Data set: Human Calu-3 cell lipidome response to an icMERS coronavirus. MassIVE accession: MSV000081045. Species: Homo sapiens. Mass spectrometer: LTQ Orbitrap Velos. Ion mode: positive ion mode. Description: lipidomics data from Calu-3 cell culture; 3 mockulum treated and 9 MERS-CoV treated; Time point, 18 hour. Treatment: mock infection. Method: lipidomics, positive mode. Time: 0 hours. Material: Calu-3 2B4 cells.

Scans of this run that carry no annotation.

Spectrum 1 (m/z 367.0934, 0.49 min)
Peak m/z & Abundance \\
111.092 & 3 \\
165.069 & 4 \\
239.061 & 5 \\
283.038 & 4 \\
285.789 & 4 \\
291.017 & 3 \\
306.918 & 9 \\
308.910 & 100 \\
309.688 & 5 \\
331.254 & 6 \\
332.318 & 5 \\
340.070 & 57 \\
349.325 & 37 \\
350.209 & 7 \\

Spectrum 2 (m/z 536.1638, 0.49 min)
Peak m/z & Abundance \\
146.901 & 5 \\
147.066 & 13 \\
149.045 & 40 \\
205.928 & 6 \\
221.083 & 8 \\
264.876 & 6 \\
281.051 & 100 \\
299.062 & 71 \\
341.019 & 14 \\
344.976 & 18 \\
415.038 & 45 \\
446.658 & 5 \\
495.125 & 5 \\
529.603 & 5 \\

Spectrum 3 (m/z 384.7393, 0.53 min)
Peak m/z & Abundance \\
96.984 & 6 \\
173.215 & 4 \\
241.076 & 5 \\
241.764 & 6 \\
253.075 & 7 \\
264.872 & 5 \\
293.141 & 4 \\
311.251 & 8 \\
325.250 & 7 \\
338.214 & 5 \\
340.900 & 9 \\
343.008 & 12 \\
358.852 & 6 \\
366.900 & 100 \\

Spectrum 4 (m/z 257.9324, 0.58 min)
Peak m/z & Abundance \\
88.099 & 39 \\
181.215 & 24 \\
197.123 & 21 \\
197.991 & 37 \\
199.081 & 36 \\
214.046 & 29 \\
214.866 & 13 \\
216.124 & 31 \\
216.886 & 100 \\
220.237 & 18 \\
232.931 & 31 \\
239.099 & 68 \\
240.252 & 65 \\
241.081 & 83 \\

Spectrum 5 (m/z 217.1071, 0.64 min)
Peak m/z & Abundance \\
110.990 & 14 \\
114.978 & 5 \\
129.035 & 7 \\
133.017 & 4 \\
142.937 & 11 \\
154.985 & 57 \\
157.163 & 12 \\
157.906 & 7 \\
173.081 & 52 \\
173.922 & 4 \\
175.931 & 100 \\
189.090 & 4 \\
193.957 & 4 \\
199.008 & 38 \\

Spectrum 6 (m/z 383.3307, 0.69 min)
Peak m/z & Abundance \\
132.973 & 9 \\
137.144 & 13 \\
163.203 & 12 \\
247.254 & 30 \\
255.163 & 14 \\
295.365 & 16 \\
297.919 & 17 \\
322.901 & 27 \\
324.830 & 20 \\
337.393 & 12 \\
339.108 & 21 \\
341.038 & 9 \\
365.445 & 100 \\
366.392 & 19 \\

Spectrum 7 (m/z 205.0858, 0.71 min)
Peak m/z & Abundance \\
106.986 & 2 \\
121.162 & 4 \\
146.967 & 10 \\
149.012 & 23 \\
163.884 & 100 \\
164.911 & 3 \\
181.205 & 6 \\
182.045 & 10 \\
182.864 & 7 \\
187.007 & 32 \\
188.078 & 8 \\

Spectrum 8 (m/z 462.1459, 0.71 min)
Peak m/z & Abundance \\
256.086 & 5 \\
290.055 & 4 \\
320.254 & 4 \\
322.955 & 4 \\
362.691 & 4 \\
380.881 & 6 \\
399.995 & 3 \\
402.761 & 13 \\
417.036 & 3 \\
418.754 & 7 \\
420.736 & 9 \\
435.813 & 4 \\
443.457 & 6 \\
445.054 & 100 \\

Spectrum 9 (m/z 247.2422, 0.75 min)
Peak m/z & Abundance \\
81.109 & 36 \\
95.025 & 20 \\
107.023 & 32 \\
108.986 & 35 \\
121.074 & 44 \\
124.036 & 25 \\
135.009 & 100 \\
149.107 & 91 \\
163.042 & 93 \\
165.119 & 68 \\
177.126 & 42 \\
219.063 & 18 \\
229.178 & 71 \\
230.065 & 41 \\

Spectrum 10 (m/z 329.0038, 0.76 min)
Peak m/z & Abundance \\
98.968 & 14 \\
107.973 & 6 \\
152.140 & 8 \\
175.072 & 24 \\
207.088 & 11 \\
209.114 & 16 \\
244.065 & 6 \\
251.000 & 48 \\
252.981 & 100 \\
269.115 & 10 \\
271.208 & 13 \\
285.066 & 7 \\
301.331 & 11 \\
311.363 & 14 \\

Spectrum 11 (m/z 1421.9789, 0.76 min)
Peak m/z & Abundance \\
812.723 & 28 \\
1298.372 & 100 \\
1336.365 & 9 \\
1353.432 & 15 \\
1362.355 & 38 \\

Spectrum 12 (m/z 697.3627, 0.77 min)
Peak m/z & Abundance \\
327.306 & 9 \\
340.176 & 30 \\
498.281 & 13 \\
571.991 & 8 \\
596.938 & 12 \\
612.697 & 8 \\
637.036 & 30 \\
639.555 & 10 \\
653.073 & 9 \\
653.976 & 38 \\
671.691 & 8 \\
677.059 & 13 \\
678.970 & 30 \\
680.125 & 100 \\

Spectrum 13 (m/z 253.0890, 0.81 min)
Peak m/z & Abundance \\
123.047 & 14 \\
137.089 & 12 \\
139.062 & 16 \\
163.138 & 11 \\
174.924 & 12 \\
181.128 & 11 \\
193.162 & 17 \\
195.025 & 30 \\
196.114 & 19 \\
207.128 & 14 \\
211.074 & 20 \\
217.249 & 31 \\
235.206 & 100 \\
236.156 & 26 \\

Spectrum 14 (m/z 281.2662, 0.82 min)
Peak m/z & Abundance \\
149.108 & 7 \\
153.093 & 7 \\
169.042 & 8 \\
171.121 & 6 \\
197.155 & 11 \\
211.134 & 8 \\
236.897 & 7 \\
239.923 & 11 \\
245.166 & 7 \\
246.251 & 36 \\
247.255 & 49 \\
263.110 & 29 \\
264.221 & 100 \\
265.209 & 59 \\

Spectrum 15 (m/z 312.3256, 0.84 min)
Peak m/z & Abundance \\
112.087 & 19 \\
147.047 & 10 \\
181.073 & 13 \\
215.089 & 14 \\
216.254 & 16 \\
239.202 & 9 \\
253.250 & 37 \\
267.260 & 46 \\
268.117 & 21 \\
270.303 & 10 \\
271.058 & 11 \\
288.951 & 13 \\
294.274 & 100 \\
295.174 & 81 \\

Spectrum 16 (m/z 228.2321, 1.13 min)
Peak m/z & Abundance \\
56.956 & 14 \\
101.994 & 12 \\
109.117 & 13 \\
116.024 & 8 \\
142.004 & 6 \\
147.077 & 27 \\
167.885 & 14 \\
170.023 & 26 \\
175.179 & 79 \\
186.012 & 13 \\
187.106 & 7 \\
193.194 & 21 \\
210.169 & 49 \\
211.020 & 100 \\

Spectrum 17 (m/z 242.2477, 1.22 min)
Peak m/z & Abundance \\
83.114 & 19 \\
102.018 & 9 \\
124.119 & 8 \\
135.082 & 10 \\
162.935 & 16 \\
171.181 & 12 \\
197.847 & 85 \\
200.094 & 11 \\
201.023 & 30 \\
206.109 & 9 \\
207.182 & 14 \\
212.008 & 11 \\
224.233 & 100 \\
225.176 & 96 \\

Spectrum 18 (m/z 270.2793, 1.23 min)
Peak m/z & Abundance \\
95.111 & 2 \\
111.065 & 4 \\
124.937 & 3 \\
129.956 & 3 \\
184.993 & 4 \\
189.185 & 3 \\
197.161 & 7 \\
207.159 & 9 \\
209.239 & 4 \\
210.101 & 3 \\
234.204 & 8 \\
252.278 & 28 \\
253.230 & 100 \\
254.839 & 5 \\

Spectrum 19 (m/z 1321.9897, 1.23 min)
Peak m/z & Abundance \\
1089.744 & 100 \\
1234.761 & 45 \\
1282.813 & 68 \\

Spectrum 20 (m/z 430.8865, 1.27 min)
Peak m/z & Abundance \\
209.035 & 17 \\
319.035 & 83 \\
320.348 & 27 \\
320.973 & 100 \\
341.058 & 24 \\
342.051 & 22 \\
343.100 & 27 \\
387.118 & 12 \\
389.108 & 20 \\
389.944 & 20 \\
405.126 & 12 \\
412.916 & 38 \\
413.964 & 13 \\
430.883 & 14 \\

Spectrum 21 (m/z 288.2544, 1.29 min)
Peak m/z & Abundance \\
98.037 & 4 \\
106.110 & 100 \\
163.192 & 3 \\
171.176 & 9 \\
174.175 & 4 \\
176.102 & 4 \\
201.140 & 6 \\
227.138 & 34 \\
227.991 & 9 \\
232.198 & 7 \\
245.167 & 7 \\
253.200 & 4 \\
270.251 & 37 \\
271.104 & 28 \\

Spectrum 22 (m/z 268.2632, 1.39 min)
Peak m/z & Abundance \\
95.127 & 4 \\
121.065 & 10 \\
129.129 & 4 \\
135.055 & 5 \\
149.106 & 3 \\
167.055 & 3 \\
184.045 & 8 \\
187.035 & 3 \\
205.240 & 4 \\
212.132 & 3 \\
225.032 & 4 \\
232.174 & 6 \\
250.186 & 25 \\
251.281 & 100 \\

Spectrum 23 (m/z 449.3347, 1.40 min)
Peak m/z & Abundance \\
141.130 & 73 \\
142.105 & 28 \\
290.347 & 26 \\
309.198 & 37 \\
318.255 & 25 \\
333.226 & 29 \\
368.362 & 27 \\
389.023 & 26 \\
389.791 & 50 \\
405.937 & 35 \\
430.166 & 36 \\
431.086 & 100 \\
432.252 & 57 \\
433.005 & 37 \\

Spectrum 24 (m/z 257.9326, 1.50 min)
Peak m/z & Abundance \\
142.131 & 14 \\
161.031 & 6 \\
197.089 & 12 \\
198.891 & 6 \\
213.967 & 17 \\
216.882 & 66 \\
222.126 & 13 \\
223.152 & 4 \\
234.182 & 7 \\
234.881 & 23 \\
235.950 & 13 \\
239.104 & 11 \\
240.125 & 100 \\
241.210 & 77 \\

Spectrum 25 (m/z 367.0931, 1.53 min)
Peak m/z & Abundance \\
223.072 & 6 \\
231.280 & 5 \\
253.100 & 7 \\
261.735 & 7 \\
285.071 & 9 \\
307.059 & 12 \\
308.175 & 5 \\
309.047 & 100 \\
321.266 & 6 \\
322.974 & 7 \\
331.243 & 12 \\
340.232 & 24 \\
344.981 & 6 \\
349.329 & 42 \\

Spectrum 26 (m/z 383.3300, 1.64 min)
Peak m/z & Abundance \\
197.111 & 20 \\
199.137 & 20 \\
241.280 & 22 \\
267.186 & 41 \\
301.047 & 28 \\
323.090 & 12 \\
324.304 & 21 \\
324.971 & 41 \\
326.108 & 10 \\
327.208 & 19 \\
339.349 & 23 \\
365.087 & 100 \\
366.213 & 24 \\
374.883 & 15 \\

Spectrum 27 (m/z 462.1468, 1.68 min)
Peak m/z & Abundance \\
204.044 & 4 \\
352.975 & 4 \\
376.917 & 5 \\
387.244 & 6 \\
401.984 & 7 \\
403.029 & 3 \\
404.153 & 11 \\
418.304 & 5 \\
420.811 & 4 \\
436.866 & 10 \\
443.753 & 6 \\
445.155 & 100 \\
452.672 & 6 \\
454.051 & 5 \\

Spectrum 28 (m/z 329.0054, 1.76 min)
Peak m/z & Abundance \\
123.051 & 5 \\
175.022 & 11 \\
176.992 & 9 \\
209.107 & 9 \\
241.188 & 5 \\
244.887 & 4 \\
250.924 & 51 \\
252.896 & 100 \\
263.997 & 3 \\
269.164 & 11 \\
281.344 & 5 \\
283.237 & 5 \\
287.203 & 4 \\
310.914 & 9 \\

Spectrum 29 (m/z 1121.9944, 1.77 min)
Peak m/z & Abundance \\
957.616 & 39 \\
986.637 & 98 \\
1050.819 & 30 \\
1054.325 & 48 \\
1059.130 & 56 \\
1086.248 & 74 \\
1091.875 & 47 \\
1100.274 & 100 \\
1104.424 & 93 \\

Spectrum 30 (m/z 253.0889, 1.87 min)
Peak m/z & Abundance \\
59.046 & 8 \\
123.089 & 11 \\
153.172 & 6 \\
155.936 & 5 \\
175.195 & 7 \\
181.153 & 6 \\
193.107 & 27 \\
194.061 & 10 \\
195.109 & 61 \\
197.193 & 12 \\
211.195 & 12 \\
217.221 & 8 \\
235.173 & 100 \\
236.203 & 6 \\

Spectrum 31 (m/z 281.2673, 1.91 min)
Peak m/z & Abundance \\
135.139 & 7 \\
137.160 & 7 \\
151.073 & 7 \\
156.085 & 5 \\
184.161 & 6 \\
198.247 & 7 \\
210.183 & 8 \\
222.964 & 5 \\
235.223 & 7 \\
240.051 & 7 \\
246.299 & 36 \\
263.174 & 37 \\
264.229 & 100 \\
265.221 & 72 \\

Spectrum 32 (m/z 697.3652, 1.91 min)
Peak m/z & Abundance \\
257.994 & 15 \\
323.360 & 100 \\
612.820 & 29 \\
634.779 & 17 \\
636.942 & 21 \\
637.974 & 14 \\
654.587 & 24 \\
662.361 & 16 \\
670.853 & 38 \\
679.145 & 24 \\
679.867 & 17 \\
680.536 & 68 \\
689.188 & 36 \\
694.987 & 20 \\

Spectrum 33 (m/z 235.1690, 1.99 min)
Peak m/z & Abundance \\
81.099 & 21 \\
109.051 & 5 \\
128.893 & 11 \\
135.052 & 18 \\
136.965 & 6 \\
145.890 & 5 \\
147.156 & 8 \\
161.137 & 4 \\
175.092 & 27 \\
179.159 & 19 \\
191.109 & 21 \\
193.056 & 23 \\
206.954 & 7 \\
217.126 & 100 \\

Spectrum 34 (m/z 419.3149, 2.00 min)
Peak m/z & Abundance \\
127.132 & 84 \\
149.110 & 44 \\
155.171 & 40 \\
275.173 & 66 \\
293.280 & 33 \\
321.289 & 22 \\
358.947 & 100 \\
361.065 & 31 \\
374.886 & 21 \\
375.820 & 29 \\
377.145 & 62 \\
378.862 & 21 \\
401.109 & 99 \\
401.988 & 67 \\

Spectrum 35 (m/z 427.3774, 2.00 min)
Peak m/z & Abundance \\
100.953 & 3 \\
111.010 & 12 \\
128.966 & 23 \\
141.148 & 5 \\
185.052 & 9 \\
269.109 & 100 \\
287.244 & 28 \\
295.222 & 3 \\
315.163 & 36 \\
328.877 & 3 \\
383.813 & 5 \\
384.880 & 3 \\
409.504 & 10 \\
410.353 & 3 \\

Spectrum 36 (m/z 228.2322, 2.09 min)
Peak m/z & Abundance \\
66.979 & 33 \\
81.051 & 13 \\
85.085 & 17 \\
110.086 & 17 \\
112.025 & 31 \\
126.159 & 27 \\
128.115 & 45 \\
130.980 & 9 \\
169.026 & 24 \\
175.226 & 45 \\
185.083 & 38 \\
193.196 & 34 \\
200.944 & 11 \\
210.097 & 100 \\

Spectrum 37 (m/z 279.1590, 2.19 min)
Peak m/z & Abundance \\
149.023 & 100 \\

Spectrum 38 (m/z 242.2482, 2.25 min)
Peak m/z & Abundance \\
88.033 & 16 \\
123.108 & 14 \\
158.182 & 8 \\
167.128 & 11 \\
169.206 & 11 \\
183.035 & 19 \\
184.897 & 7 \\
197.814 & 61 \\
201.005 & 17 \\
205.990 & 27 \\
207.182 & 17 \\
216.009 & 8 \\
224.211 & 80 \\
225.117 & 100 \\

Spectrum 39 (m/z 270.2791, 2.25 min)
Peak m/z & Abundance \\
128.123 & 12 \\
139.816 & 9 \\
144.944 & 8 \\
166.142 & 9 \\
206.187 & 11 \\
207.187 & 10 \\
217.270 & 12 \\
224.207 & 11 \\
225.858 & 12 \\
226.871 & 11 \\
234.254 & 21 \\
235.165 & 25 \\
252.244 & 71 \\
253.214 & 100 \\

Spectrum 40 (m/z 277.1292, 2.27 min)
Peak m/z & Abundance \\
107.052 & 9 \\
128.057 & 9 \\
149.035 & 26 \\
165.124 & 18 \\
203.032 & 70 \\
213.046 & 8 \\
217.046 & 22 \\
219.184 & 26 \\
233.046 & 33 \\
235.946 & 18 \\
236.875 & 16 \\
241.249 & 16 \\
259.125 & 100 \\
260.084 & 18 \\

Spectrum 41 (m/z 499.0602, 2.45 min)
Peak m/z & Abundance \\
366.122 & 65 \\
367.319 & 22 \\
409.402 & 24 \\
414.989 & 23 \\
417.104 & 19 \\
419.034 & 45 \\
438.822 & 100 \\
439.710 & 20 \\
440.899 & 25 \\
454.424 & 24 \\
463.101 & 39 \\
473.844 & 22 \\
480.985 & 65 \\
481.862 & 67 \\

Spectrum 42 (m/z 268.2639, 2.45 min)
Peak m/z & Abundance \\
135.067 & 5 \\
138.955 & 3 \\
151.200 & 8 \\
155.160 & 3 \\
166.057 & 3 \\
177.086 & 3 \\
184.188 & 4 \\
209.259 & 6 \\
212.243 & 5 \\
214.157 & 3 \\
233.237 & 37 \\
241.250 & 4 \\
250.203 & 23 \\
251.217 & 100 \\

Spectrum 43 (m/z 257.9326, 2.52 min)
Peak m/z & Abundance \\
149.086 & 26 \\
163.142 & 20 \\
181.139 & 22 \\
187.209 & 16 \\
191.130 & 13 \\
212.025 & 17 \\
213.947 & 13 \\
214.942 & 31 \\
217.040 & 100 \\
217.945 & 33 \\
229.183 & 16 \\
239.107 & 16 \\
240.213 & 9 \\
241.242 & 59 \\

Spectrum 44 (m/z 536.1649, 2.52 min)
Peak m/z & Abundance \\
147.066 & 17 \\
149.045 & 46 \\
167.057 & 7 \\
221.083 & 12 \\
223.064 & 12 \\
281.051 & 100 \\
299.062 & 79 \\
326.966 & 14 \\
341.019 & 21 \\
344.976 & 9 \\
359.029 & 9 \\
370.152 & 6 \\
415.037 & 48 \\
506.135 & 7 \\

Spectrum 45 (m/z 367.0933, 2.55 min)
Peak m/z & Abundance \\
109.113 & 4 \\
165.138 & 4 \\
173.039 & 3 \\
262.014 & 4 \\
265.157 & 5 \\
269.014 & 8 \\
293.181 & 3 \\
306.989 & 8 \\
309.048 & 100 \\
321.343 & 5 \\
323.029 & 3 \\
340.161 & 30 \\
349.152 & 31 \\
349.940 & 3 \\

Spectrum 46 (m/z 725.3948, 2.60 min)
Peak m/z & Abundance \\
340.038 & 42 \\
380.179 & 33 \\
467.486 & 37 \\
470.166 & 34 \\
612.000 & 33 \\
633.530 & 44 \\
635.871 & 39 \\
650.170 & 83 \\
651.702 & 100 \\
667.652 & 43 \\
668.491 & 37 \\
693.704 & 51 \\
708.002 & 80 \\
708.674 & 66 \\

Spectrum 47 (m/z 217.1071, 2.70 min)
Peak m/z & Abundance \\
111.071 & 6 \\
116.063 & 4 \\
121.097 & 4 \\
129.009 & 13 \\
148.029 & 3 \\
154.025 & 7 \\
155.064 & 86 \\
156.010 & 8 \\
157.037 & 39 \\
157.908 & 17 \\
173.030 & 100 \\
175.930 & 78 \\
189.187 & 8 \\
199.037 & 99 \\

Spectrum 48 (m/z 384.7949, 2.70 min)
Peak m/z & Abundance \\
163.065 & 12 \\
179.162 & 13 \\
185.049 & 18 \\
307.269 & 16 \\
314.156 & 14 \\
327.320 & 13 \\
328.095 & 24 \\
329.210 & 18 \\
339.164 & 15 \\
349.331 & 20 \\
357.291 & 35 \\
366.363 & 42 \\
367.301 & 100 \\
368.221 & 29 \\

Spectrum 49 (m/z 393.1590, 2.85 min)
Peak m/z & Abundance \\
108.145 & 3 \\
141.071 & 5 \\
157.914 & 4 \\
163.016 & 4 \\
167.886 & 3 \\
218.163 & 3 \\
275.751 & 4 \\
300.107 & 6 \\
303.779 & 4 \\
329.914 & 4 \\
337.024 & 100 \\
351.414 & 4 \\
375.242 & 4 \\
387.012 & 4 \\

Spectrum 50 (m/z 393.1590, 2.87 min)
Peak m/z & Abundance \\
238.803 & 9 \\
289.256 & 8 \\
309.293 & 7 \\
332.964 & 13 \\
337.094 & 100 \\
348.287 & 7 \\
349.263 & 20 \\
357.421 & 20 \\
361.364 & 8 \\
368.658 & 10 \\
375.317 & 93 \\
376.304 & 26 \\
377.456 & 10 \\
385.276 & 21 \\

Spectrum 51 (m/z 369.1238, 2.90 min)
Peak m/z & Abundance \\
116.071 & 8 \\
160.043 & 42 \\
161.046 & 24 \\
162.039 & 100 \\
176.071 & 10 \\
208.097 & 8 \\
217.064 & 14 \\
218.068 & 14 \\
219.059 & 42 \\
220.043 & 6 \\
222.038 & 16 \\
234.058 & 7 \\
236.053 & 7 \\
337.103 & 26 \\

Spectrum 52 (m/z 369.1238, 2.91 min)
Peak m/z & Abundance \\
113.978 & 3 \\
115.978 & 3 \\
160.038 & 43 \\
161.017 & 31 \\
162.012 & 100 \\
208.096 & 21 \\
209.092 & 6 \\
210.088 & 5 \\
233.096 & 2 \\
234.073 & 7 \\
336.168 & 4 \\
337.172 & 21 \\
351.193 & 3 \\

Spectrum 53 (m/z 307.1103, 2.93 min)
Peak m/z & Abundance \\
104.113 & 2 \\
127.106 & 3 \\
136.083 & 3 \\
149.076 & 4 \\
189.065 & 100 \\
190.102 & 12 \\
203.089 & 3 \\
247.234 & 3 \\
251.147 & 17 \\
261.155 & 13 \\
271.192 & 3 \\
279.307 & 3 \\
289.182 & 31 \\
290.210 & 4 \\

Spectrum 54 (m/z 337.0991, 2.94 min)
Peak m/z & Abundance \\
159.987 & 14 \\
161.012 & 13 \\
161.946 & 79 \\
176.003 & 38 \\
177.012 & 5 \\
178.063 & 6 \\
217.139 & 9 \\
217.986 & 16 \\
219.018 & 100 \\
221.903 & 14 \\
235.189 & 7 \\
288.228 & 5 \\
309.141 & 7 \\
319.177 & 43 \\

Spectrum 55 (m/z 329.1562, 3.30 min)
Peak m/z & Abundance \\
122.957 & 15 \\
136.940 & 26 \\
137.961 & 4 \\
181.021 & 21 \\
183.006 & 21 \\
195.066 & 31 \\
197.011 & 33 \\
237.073 & 5 \\
239.050 & 5 \\
247.056 & 8 \\
253.032 & 3 \\
255.092 & 100 \\
269.145 & 5 \\
311.157 & 3 \\

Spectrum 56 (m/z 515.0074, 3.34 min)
Peak m/z & Abundance \\
104.992 & 32 \\
186.996 & 100 \\
268.999 & 49 \\

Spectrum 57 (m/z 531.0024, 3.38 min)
Peak m/z & Abundance \\
133.049 & 19 \\
267.200 & 18 \\
299.231 & 37 \\
325.232 & 40 \\
443.368 & 33 \\
449.068 & 28 \\
457.273 & 24 \\
472.956 & 100 \\
487.138 & 78 \\
497.409 & 25 \\
499.339 & 19 \\
500.868 & 22 \\
513.396 & 75 \\
522.723 & 20 \\

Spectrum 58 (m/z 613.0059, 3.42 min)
Peak m/z & Abundance \\
356.199 & 25 \\
357.211 & 40 \\
358.208 & 73 \\
555.259 & 32 \\
556.224 & 36 \\
563.745 & 30 \\
569.181 & 29 \\
573.788 & 32 \\
578.266 & 36 \\
582.865 & 32 \\
589.287 & 29 \\
593.212 & 45 \\
595.167 & 100 \\
596.007 & 66 \\

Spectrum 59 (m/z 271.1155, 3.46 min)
Peak m/z & Abundance \\
123.042 & 14 \\
128.954 & 28 \\
137.057 & 10 \\
140.144 & 10 \\
180.990 & 4 \\
197.079 & 50 \\
198.113 & 5 \\
213.021 & 5 \\
242.298 & 3 \\
271.115 & 100 \\

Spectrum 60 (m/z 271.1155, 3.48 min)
Peak m/z & Abundance \\
122.948 & 34 \\
125.063 & 11 \\
127.019 & 6 \\
136.978 & 27 \\
140.044 & 9 \\
179.139 & 10 \\
181.208 & 4 \\
182.107 & 5 \\
197.045 & 100 \\
225.178 & 10 \\
239.166 & 10 \\
243.226 & 12 \\
253.158 & 50 \\
254.246 & 37 \\

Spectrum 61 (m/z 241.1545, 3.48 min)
Peak m/z & Abundance \\
105.134 & 1 \\
122.846 & 1 \\
133.086 & 3 \\
173.887 & 1 \\
179.120 & 1 \\
198.892 & 1 \\
223.133 & 1 \\
223.171 & 1 \\
241.155 & 100 \\

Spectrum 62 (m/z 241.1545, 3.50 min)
Peak m/z & Abundance \\
109.108 & 5 \\
121.092 & 7 \\
133.033 & 23 \\
134.995 & 27 \\
153.192 & 11 \\
167.189 & 5 \\
179.091 & 7 \\
195.123 & 30 \\
196.131 & 69 \\
199.040 & 7 \\
205.241 & 15 \\
209.177 & 11 \\
223.168 & 100 \\
224.191 & 12 \\

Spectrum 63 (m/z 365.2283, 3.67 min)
Peak m/z & Abundance \\
185.058 & 30 \\
202.992 & 45 \\
244.065 & 16 \\
245.271 & 15 \\
267.298 & 31 \\
268.830 & 17 \\
284.904 & 25 \\
291.356 & 15 \\
293.101 & 35 \\
322.896 & 16 \\
333.219 & 15 \\
338.185 & 18 \\
347.120 & 100 \\
347.838 & 32 \\

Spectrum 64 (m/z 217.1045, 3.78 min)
Peak m/z & Abundance \\
83.068 & 9 \\
98.120 & 12 \\
111.026 & 11 \\
129.057 & 18 \\
155.040 & 54 \\
156.140 & 14 \\
171.038 & 10 \\
172.188 & 20 \\
173.096 & 38 \\
176.156 & 9 \\
187.166 & 12 \\
198.173 & 9 \\
199.126 & 100 \\
200.106 & 16 \\

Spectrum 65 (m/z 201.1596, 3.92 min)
Peak m/z & Abundance \\
58.034 & 7 \\
74.010 & 100 \\
102.027 & 14 \\
112.065 & 4 \\
123.074 & 17 \\
138.075 & 63 \\
145.106 & 7 \\
156.087 & 48 \\
160.023 & 8 \\
168.097 & 28 \\
171.194 & 11 \\
173.115 & 11 \\
183.079 & 18 \\
184.107 & 14 \\

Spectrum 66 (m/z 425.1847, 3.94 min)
Peak m/z & Abundance \\
190.199 & 11 \\
240.102 & 9 \\
285.211 & 9 \\
293.095 & 13 \\
307.234 & 9 \\
323.303 & 10 \\
337.250 & 16 \\
351.250 & 12 \\
353.439 & 10 \\
365.237 & 25 \\
367.164 & 100 \\
382.207 & 8 \\
407.235 & 42 \\
408.261 & 14 \\

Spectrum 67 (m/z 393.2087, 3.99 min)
Peak m/z & Abundance \\
123.109 & 6 \\
291.991 & 10 \\
393.213 & 100 \\

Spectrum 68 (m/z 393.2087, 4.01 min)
Peak m/z & Abundance \\
133.103 & 4 \\
149.989 & 4 \\
156.095 & 5 \\
244.104 & 3 \\
291.291 & 4 \\
304.249 & 3 \\
335.186 & 8 \\
336.268 & 3 \\
349.189 & 6 \\
352.142 & 4 \\
361.315 & 3 \\
375.132 & 29 \\
376.353 & 15 \\
384.820 & 100 \\

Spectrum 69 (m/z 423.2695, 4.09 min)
Peak m/z & Abundance \\
135.071 & 10 \\
181.158 & 14 \\
239.292 & 17 \\
283.258 & 18 \\
305.295 & 13 \\
323.314 & 9 \\
347.391 & 15 \\
363.389 & 17 \\
365.041 & 28 \\
387.354 & 13 \\
389.423 & 17 \\
396.934 & 40 \\
405.267 & 100 \\
414.691 & 92 \\

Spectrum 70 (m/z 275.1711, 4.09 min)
Peak m/z & Abundance \\
100.034 & 18 \\
124.133 & 15 \\
140.144 & 100 \\
194.125 & 26 \\
195.019 & 15 \\
205.843 & 18 \\
215.142 & 18 \\
216.131 & 25 \\
240.128 & 25 \\
265.913 & 21 \\

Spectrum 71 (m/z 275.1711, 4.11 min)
Peak m/z & Abundance \\
59.029 & 100 \\
140.079 & 5 \\
191.151 & 3 \\
215.137 & 6 \\
217.176 & 3 \\
229.200 & 3 \\
231.076 & 3 \\
240.168 & 5 \\
243.147 & 5 \\
247.009 & 3 \\
257.189 & 22 \\
258.176 & 26 \\

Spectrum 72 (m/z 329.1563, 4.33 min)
Peak m/z & Abundance \\
122.973 & 12 \\
136.967 & 27 \\
137.998 & 4 \\
138.978 & 5 \\
181.038 & 16 \\
183.049 & 25 \\
195.069 & 18 \\
197.066 & 43 \\
237.098 & 5 \\
239.064 & 6 \\
252.971 & 6 \\
255.126 & 100 \\
269.195 & 9 \\
311.291 & 6 \\

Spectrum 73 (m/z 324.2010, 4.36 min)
Peak m/z & Abundance \\
90.877 & 42 \\
114.969 & 34 \\
181.085 & 45 \\
184.890 & 51 \\
267.122 & 100 \\
273.876 & 46 \\
306.170 & 58 \\

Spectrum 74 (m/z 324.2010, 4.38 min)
Peak m/z & Abundance \\
181.096 & 35 \\
193.088 & 89 \\
209.168 & 19 \\
222.251 & 24 \\
225.124 & 24 \\
237.185 & 31 \\
247.165 & 18 \\
251.190 & 40 \\
264.195 & 16 \\
267.193 & 15 \\
289.345 & 72 \\
292.279 & 17 \\
306.174 & 96 \\
307.125 & 100 \\

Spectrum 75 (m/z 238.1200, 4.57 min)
Peak m/z & Abundance \\
98.096 & 15 \\
156.139 & 100 \\
180.079 & 31 \\
238.121 & 100 \\

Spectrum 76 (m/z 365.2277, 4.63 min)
Peak m/z & Abundance \\
126.995 & 14 \\
189.144 & 10 \\
193.130 & 19 \\
221.192 & 11 \\
251.168 & 18 \\
277.293 & 13 \\
291.295 & 14 \\
305.247 & 33 \\
307.191 & 68 \\
319.253 & 13 \\
329.294 & 11 \\
330.241 & 12 \\
347.224 & 100 \\
348.338 & 23 \\

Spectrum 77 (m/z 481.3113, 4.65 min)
Peak m/z & Abundance \\
157.034 & 31 \\
181.069 & 13 \\
215.125 & 22 \\
253.245 & 8 \\
369.284 & 53 \\
387.237 & 45 \\
404.721 & 23 \\
405.341 & 100 \\
421.384 & 18 \\
423.213 & 71 \\
436.454 & 10 \\
463.444 & 35 \\
472.249 & 9 \\
473.182 & 11 \\

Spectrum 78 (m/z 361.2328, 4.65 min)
Peak m/z & Abundance \\
123.042 & 83 \\
137.057 & 65 \\
139.073 & 24 \\
155.068 & 63 \\
181.083 & 25 \\
195.100 & 33 \\
197.079 & 100 \\
211.095 & 44 \\
213.110 & 67 \\
229.105 & 33 \\
255.121 & 88 \\
269.136 & 43 \\
271.116 & 32 \\
287.147 & 50 \\

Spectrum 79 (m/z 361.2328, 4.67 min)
Peak m/z & Abundance \\
123.020 & 29 \\
155.092 & 36 \\
181.053 & 41 \\
197.090 & 70 \\
211.129 & 73 \\
213.169 & 48 \\
229.153 & 49 \\
245.283 & 36 \\
255.102 & 100 \\
269.142 & 91 \\
271.212 & 77 \\
287.135 & 92 \\
329.286 & 31 \\
343.129 & 77 \\

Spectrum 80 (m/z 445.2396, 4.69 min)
Peak m/z & Abundance \\
136.927 & 16 \\
181.061 & 26 \\
195.025 & 74 \\
197.065 & 8 \\
237.133 & 9 \\
239.097 & 16 \\
253.112 & 56 \\
255.121 & 12 \\
297.182 & 7 \\
311.183 & 34 \\
313.156 & 38 \\
371.219 & 100 \\
385.328 & 28 \\
429.176 & 30 \\

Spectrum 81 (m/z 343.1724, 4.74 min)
Peak m/z & Abundance \\
122.921 & 13 \\
137.039 & 8 \\
181.059 & 11 \\
183.158 & 10 \\
195.155 & 13 \\
197.047 & 20 \\
211.049 & 13 \\
237.112 & 6 \\
253.125 & 6 \\
255.110 & 100 \\
269.112 & 21 \\
283.234 & 6 \\
311.217 & 7 \\
325.188 & 19 \\

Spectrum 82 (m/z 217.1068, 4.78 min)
Peak m/z & Abundance \\
83.088 & 2 \\
111.066 & 10 \\
128.989 & 10 \\
154.999 & 83 \\
157.103 & 3 \\
161.085 & 6 \\
170.087 & 2 \\
173.026 & 94 \\
175.105 & 8 \\
175.960 & 6 \\
182.205 & 2 \\
189.072 & 7 \\
199.041 & 100 \\
200.057 & 4 \\

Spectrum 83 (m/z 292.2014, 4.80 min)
Peak m/z & Abundance \\
143.013 & 52 \\
209.152 & 80 \\
218.159 & 6 \\
219.063 & 8 \\
233.202 & 11 \\
235.185 & 17 \\
246.236 & 6 \\
247.069 & 7 \\
251.214 & 5 \\
255.866 & 5 \\
264.287 & 5 \\
274.180 & 100 \\
275.119 & 45 \\
292.200 & 97 \\

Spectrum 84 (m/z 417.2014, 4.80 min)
Peak m/z & Abundance \\
123.042 & 100 \\
137.057 & 44 \\
181.083 & 47 \\
183.062 & 17 \\
195.099 & 43 \\
197.079 & 44 \\
209.113 & 21 \\
211.094 & 53 \\
225.109 & 16 \\
255.121 & 82 \\
269.135 & 50 \\
285.131 & 18 \\
329.157 & 84 \\
343.169 & 16 \\

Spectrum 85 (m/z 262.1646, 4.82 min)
Peak m/z & Abundance \\
149.060 & 100 \\
199.069 & 32 \\
205.114 & 32 \\
213.838 & 33 \\
234.157 & 60 \\
244.143 & 75 \\
247.141 & 61 \\

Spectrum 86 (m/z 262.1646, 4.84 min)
Peak m/z & Abundance \\
113.057 & 16 \\
127.076 & 23 \\
178.135 & 7 \\
185.080 & 24 \\
188.118 & 15 \\
199.143 & 7 \\
203.116 & 18 \\
221.047 & 8 \\
226.963 & 100 \\
231.110 & 12 \\
234.138 & 19 \\
244.127 & 64 \\
245.155 & 52 \\
247.162 & 10 \\

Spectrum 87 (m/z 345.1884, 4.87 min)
Peak m/z & Abundance \\
123.042 & 10 \\
137.057 & 13 \\
139.073 & 22 \\
181.083 & 11 \\
183.063 & 9 \\
195.099 & 13 \\
197.079 & 16 \\
197.115 & 24 \\
213.110 & 13 \\
253.141 & 13 \\
255.121 & 18 \\
271.152 & 15 \\
313.163 & 8 \\
345.189 & 100 \\

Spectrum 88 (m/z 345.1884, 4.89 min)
Peak m/z & Abundance \\
123.073 & 16 \\
137.051 & 28 \\
138.984 & 31 \\
181.043 & 31 \\
195.141 & 15 \\
197.082 & 100 \\
213.083 & 34 \\
237.172 & 21 \\
253.149 & 60 \\
255.118 & 58 \\
271.211 & 69 \\
313.296 & 13 \\
327.244 & 20 \\
328.163 & 36 \\

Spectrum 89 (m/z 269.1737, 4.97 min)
Peak m/z & Abundance \\
95.085 & 10 \\
109.101 & 20 \\
123.117 & 21 \\
139.076 & 9 \\
151.148 & 8 \\
153.091 & 11 \\
163.148 & 16 \\
165.164 & 40 \\
195.100 & 18 \\
205.159 & 14 \\
209.154 & 32 \\
233.154 & 14 \\
251.164 & 18 \\
269.172 & 100 \\

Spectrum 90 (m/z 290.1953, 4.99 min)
Peak m/z & Abundance \\
106.087 & 30 \\
128.954 & 100 \\
135.039 & 30 \\
148.902 & 31 \\
169.086 & 38 \\
270.877 & 30 \\

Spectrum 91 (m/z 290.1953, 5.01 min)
Peak m/z & Abundance \\
124.137 & 7 \\
127.014 & 7 \\
163.050 & 6 \\
171.129 & 17 \\
185.201 & 9 \\
209.186 & 7 \\
215.166 & 7 \\
227.164 & 22 \\
230.243 & 10 \\
232.121 & 9 \\
245.186 & 6 \\
255.149 & 17 \\
272.243 & 30 \\
273.147 & 100 \\
